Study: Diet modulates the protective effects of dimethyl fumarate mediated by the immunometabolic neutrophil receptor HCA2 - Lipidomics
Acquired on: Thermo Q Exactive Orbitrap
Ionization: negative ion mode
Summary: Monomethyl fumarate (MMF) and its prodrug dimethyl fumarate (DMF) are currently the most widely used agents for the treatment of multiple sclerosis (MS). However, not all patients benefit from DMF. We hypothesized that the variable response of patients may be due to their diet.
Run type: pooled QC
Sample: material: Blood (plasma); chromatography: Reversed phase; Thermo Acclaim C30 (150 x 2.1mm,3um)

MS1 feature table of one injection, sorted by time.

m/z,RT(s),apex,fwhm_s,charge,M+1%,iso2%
1746.167,624,1.6e5,12,1,82,-
1096.571,624,1.5e5,12,-,-,-
1028.583,624,1.5e5,12,-,-,-
1789.138,624,1.4e5,19,-,-,-
1072.526,624,1.3e5,12,-,-,-
1092.508,624,1.2e5,16,-,-,-
1857.126,624,1.1e5,19,-,-,-
1679.182,624,1.1e5,19,-,-,-
1024.522,624,1.0e5,19,-,-,-
1026.525,624,7.7e4,16,-,-,-
1950.121,624,6.6e4,16,-,-,-
1115.540,624,6.4e4,19,-,-,-
2089.069,624,5.6e4,16,-,-,-
1748.130,628,2.7e5,21,1,111,-
728.561,628,2.6e5,16,-,-,-
1562.134,628,1.5e5,23,-,-,-
815.601,630,3.7e5,16,-,-,-
892.535,630,3.5e5,13,-,-,-
1144.517,630,3.2e5,13,-,-,-
1674.114,630,2.8e5,19,1,106,-
801.615,630,2.8e5,13,1,49,-
1842.131,630,2.5e5,20,1,102,-
864.613,630,2.1e5,26,1,86,-
836.583,630,2.1e5,13,-,-,-
1724.133,630,1.5e5,13,1,86,-
1671.141,630,1.5e5,13,-,-,-
1819.130,630,1.1e5,23,-,-,-
1588.151,634,3.6e5,16,1,84,-
2399.744,634,3.3e5,27,-,-,-
2366.699,634,3.1e5,14,1,64,-
2465.722,634,2.3e5,13,1,131,-
2433.690,634,1.4e5,14,1,146,-
866.591,637,3.9e5,16,1,66,-
2298.708,637,3.5e5,14,-,-,-
1647.153,637,3.1e5,19,-,-,-
848.603,637,3.1e5,16,1,35,-
1622.107,637,2.7e5,12,1,105,-
1578.169,637,2.5e5,14,-,-,-
1650.134,637,2.3e5,12,-,-,-
2595.674,637,2.0e5,16,1,165,-
